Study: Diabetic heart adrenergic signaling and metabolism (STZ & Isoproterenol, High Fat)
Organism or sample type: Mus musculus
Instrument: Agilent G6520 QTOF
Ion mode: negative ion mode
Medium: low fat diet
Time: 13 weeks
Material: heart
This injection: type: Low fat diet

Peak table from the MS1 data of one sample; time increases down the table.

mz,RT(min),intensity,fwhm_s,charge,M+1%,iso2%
296.804,14.48,9.7e2,18,-,-,-
503.257,14.48,8.5e2,7,-,-,-
222.874,14.49,1.2e3,51,-,-,-
260.867,14.49,1.0e3,28,-,-,-
345.073,14.49,8.3e2,38,-,-,-
228.835,14.54,9.8e2,30,-,-,-
134.886,14.56,1.3e3,13,-,-,-
292.813,14.56,1.2e3,33,-,-,-
256.222,14.56,1.1e3,69,-,-,-
248.960,14.56,9.5e2,53,-,-,-
114.972,14.56,8.7e2,22,-,-,-
294.809,14.57,1.5e3,26,-,-,-
381.072,14.57,1.1e3,15,-,-,-
447.252,14.59,8.4e2,57,-,-,-
603.937,14.61,1.3e3,245,-,-,-
288.104,14.61,8.2e2,11,-,-,-
247.031,14.67,1.1e3,19,-,-,-
134.889,14.72,1.0e3,5,-,-,-
238.848,14.74,1.1e3,7,-,-,-
154.933,14.76,3.3e3,44,-,-,-
232.911,14.76,1.1e3,8,-,-,-
204.901,14.79,2.4e3,94,-,-,-
134.886,14.81,1.2e3,7,-,-,-
278.832,14.82,9.8e2,11,-,-,-
1112.957,14.82,8.7e2,9,-,-,-
433.276,14.84,1.6e3,53,-,-,-
249.017,14.84,9.6e2,14,-,-,-
282.236,14.84,9.0e2,17,-,-,-
296.806,14.87,8.1e2,26,-,-,-
238.852,14.89,1.1e3,11,-,-,-
399.012,14.94,1.7e3,10,-,-,-
383.038,14.96,9.5e2,9,-,-,-
245.073,14.97,3.9e3,12,-,-,-
345.071,14.97,9.0e2,18,-,-,-
472.228,14.99,8.5e2,6,-,-,-
261.002,15.04,1.4e3,11,-,-,-
407.261,15.04,1.4e3,24,-,-,-
276.975,15.06,2.5e3,9,-,-,-
154.928,15.12,3.1e3,5,-,-,-
176.035,15.12,1.0e3,40,-,-,-
306.061,15.14,1.0e3,29,-,-,-
116.953,15.16,1.8e3,53,-,-,-
198.942,15.16,9.1e2,41,-,-,-
258.024,15.17,1.2e3,11,-,-,-
136.926,15.19,1.0e3,12,-,-,-
258.908,15.21,1.0e3,61,-,-,-
938.967,15.24,1.0e3,238,-,-,-
210.913,15.24,8.7e2,6,-,-,-
441.114,15.25,1.7e3,96,-,-,-
489.256,15.27,1.4e3,43,-,-,-
513.268,15.29,8.9e2,8,1,43,-
272.042,15.32,1.6e3,8,-,-,-
289.100,15.35,2.6e3,11,-,-,-
482.986,15.39,2.9e3,12,1,18,-
467.013,15.39,2.1e3,12,-,-,-
482.989,15.40,2.7e3,15,1,20,-
345.073,15.40,1.2e3,23,-,-,-
443.107,15.40,9.4e2,17,-,-,-
518.963,15.40,8.1e2,10,-,-,-
122.959,15.42,1.2e3,79,-,-,-
387.100,15.44,1.7e3,11,-,-,-
501.243,15.49,9.5e2,26,-,-,-
388.113,15.50,8.5e2,14,-,-,-
515.263,15.54,1.2e3,82,-,-,-
487.262,15.57,2.6e3,219,1,40,-
143.037,15.59,1.4e3,29,-,-,-
503.251,15.59,1.1e3,78,-,-,-
345.058,15.60,1.6e3,10,-,-,-
96.963,15.62,3.1e3,15,-,-,-
489.257,15.62,1.6e3,58,-,-,-
244.047,15.62,1.3e3,16,-,-,-
288.052,15.62,1.0e3,20,-,-,-
329.059,15.62,9.3e2,9,-,-,-
446.216,15.62,8.1e2,29,-,-,-
242.067,15.64,3.2e3,19,1,13,-
122.974,15.64,2.5e3,18,-,-,-
381.970,15.64,1.1e3,29,-,-,-
174.944,15.64,8.9e2,29,-,-,-
95.955,15.65,1.8e3,12,-,-,-
346.015,15.65,1.5e3,29,-,-,-
365.997,15.65,1.5e3,27,-,-,-
403.958,15.65,1.1e3,5,-,-,-
145.051,15.65,8.4e2,28,-,-,-
167.027,15.67,1.7e3,15,-,-,-
78.953,15.69,2.4e3,17,-,-,-
401.973,15.70,1.1e3,26,1,32,-
152.003,15.70,8.8e2,21,-,-,-
444.219,15.70,8.6e2,20,-,-,-
329.054,15.72,1.0e3,15,-,-,-
327.010,15.72,8.7e2,49,-,-,-
228.087,15.72,8.3e2,15,-,-,-
417.945,15.72,8.0e2,30,-,-,-
249.019,15.74,9.8e2,31,-,-,-
309.061,15.74,9.5e2,17,-,-,-
132.928,15.75,1.1e3,35,-,-,-
529.268,15.79,8.5e2,62,-,-,-
274.041,15.80,1.2e3,51,-,-,-
693.945,15.80,8.6e2,137,-,-,-
198.940,15.82,1.2e3,13,-,-,-
449.273,15.82,1.0e3,42,-,-,-
345.062,15.85,1.6e3,14,-,-,-
470.236,15.87,1.6e3,127,1,38,50
282.238,15.87,8.4e2,39,-,-,-
461.255,15.90,1.4e3,107,-,-,-
513.274,15.93,9.8e2,109,-,-,-
488.256,15.95,9.4e2,26,-,-,-
122.968,16.00,1.3e3,6,-,-,-
503.255,16.02,1.0e3,37,-,-,-
247.029,16.05,1.9e3,169,-,-,-
249.026,16.05,8.6e2,11,-,-,-
325.009,16.10,1.6e3,53,-,-,-
714.138,16.10,8.9e2,12,-,-,-
434.274,16.12,8.2e2,21,-,-,-
174.942,16.15,8.1e2,9,-,-,-
141.009,16.18,8.5e2,6,-,-,-
196.899,16.20,8.6e2,8,-,-,-
248.960,16.22,9.2e2,45,-,-,-
78.953,16.23,2.0e3,15,-,-,-
233.912,16.23,1.2e3,26,-,-,-
249.019,16.23,1.0e3,25,-,-,-
444.218,16.23,9.8e2,15,-,-,-
161.984,16.25,9.8e2,14,-,-,-
276.033,16.25,8.7e2,12,-,-,-
177.957,16.27,1.1e3,11,-,-,-
449.270,16.27,9.9e2,25,-,-,-
233.914,16.28,1.3e3,18,-,-,-
513.278,16.28,9.0e2,9,-,-,-
197.958,16.28,8.2e2,7,-,-,-
256.223,16.30,1.2e3,101,-,-,-
282.237,16.30,8.1e2,34,-,-,-
434.279,16.32,8.1e2,10,-,-,-
194.899,16.33,1.1e3,28,-,-,-
443.111,16.33,8.2e2,20,-,-,-
937.972,16.38,2.2e3,559,-,-,-
292.876,16.40,8.7e2,13,-,-,-
132.927,16.45,8.4e2,39,-,-,-
194.895,16.47,1.4e3,18,-,-,-
461.253,16.47,1.3e3,15,-,-,-
503.254,16.50,9.7e2,99,-,-,-
489.257,16.52,1.6e3,154,-,-,-
515.258,16.52,8.5e2,12,-,-,-
472.227,16.52,8.5e2,19,-,-,-
134.886,16.58,1.3e3,144,-,-,-
461.259,16.60,1.4e3,11,-,-,-
434.278,16.60,9.7e2,19,-,-,-
463.254,16.61,8.3e2,56,-,-,-
325.011,16.63,1.7e3,11,-,-,-
714.139,16.63,1.0e3,19,-,-,-
327.004,16.65,9.9e2,58,-,-,-
156.934,16.65,9.0e2,17,-,-,-
447.254,16.66,1.0e3,75,-,-,-
176.035,16.66,8.5e2,84,-,-,-
515.266,16.68,8.3e2,26,-,-,-
461.252,16.71,1.4e3,28,-,-,-
274.039,16.73,1.2e3,39,-,-,-
174.945,16.78,8.1e2,9,-,-,-
132.925,16.80,8.6e2,18,-,-,-
328.043,16.85,1.0e3,13,-,-,-
501.248,16.86,9.2e2,39,-,-,-
307.065,16.91,1.4e3,50,-,-,-
441.117,16.91,8.5e2,16,-,-,-
345.073,16.98,1.5e3,77,-,-,-
488.265,17.05,9.6e2,5,-,-,-
194.897,17.06,1.6e3,30,-,-,-
441.113,17.08,8.5e2,33,-,-,-
248.960,17.08,8.5e2,61,-,-,-
515.262,17.08,8.1e2,19,-,-,-
274.036,17.10,1.2e3,11,-,-,-
983.964,17.11,1.5e3,348,-,-,-
463.254,17.15,8.2e2,8,-,-,-
447.258,17.19,9.9e2,9,-,-,-
156.932,17.19,9.4e2,23,-,-,-
116.950,17.21,1.1e3,11,-,-,-
132.925,17.24,8.0e2,37,-,-,-
194.895,17.28,1.2e3,9,-,-,-
174.944,17.28,1.1e3,51,-,-,-
274.040,17.31,1.1e3,14,-,-,-
292.877,17.33,1.6e3,39,-,-,-
249.019,17.33,8.6e2,6,-,-,-
194.899,17.34,1.4e3,15,-,-,-
327.008,17.36,9.2e2,9,-,-,-
196.894,17.38,1.0e3,31,-,-,-
447.253,17.39,1.2e3,41,-,-,-
310.886,17.39,9.4e2,38,-,-,-
220.876,17.39,9.3e2,23,-,-,-
603.932,17.49,1.1e3,26,-,-,-
176.032,17.49,9.7e2,20,-,-,-
407.262,17.51,3.0e3,236,-,-,-
581.344,17.51,9.3e2,64,1,35,-
256.225,17.51,8.9e2,6,-,-,-
449.271,17.53,1.3e3,180,-,-,-
390.236,17.56,8.4e2,118,-,-,-
282.238,17.58,8.0e2,32,-,-,-
345.069,17.59,1.1e3,16,-,-,-
196.894,17.61,1.2e3,11,-,-,-
408.263,17.61,8.8e2,45,-,-,-
249.021,17.63,1.0e3,25,-,-,-
194.895,17.64,1.3e3,6,-,-,-
256.223,17.64,1.0e3,56,-,-,-
938.973,17.66,8.1e2,11,-,-,-
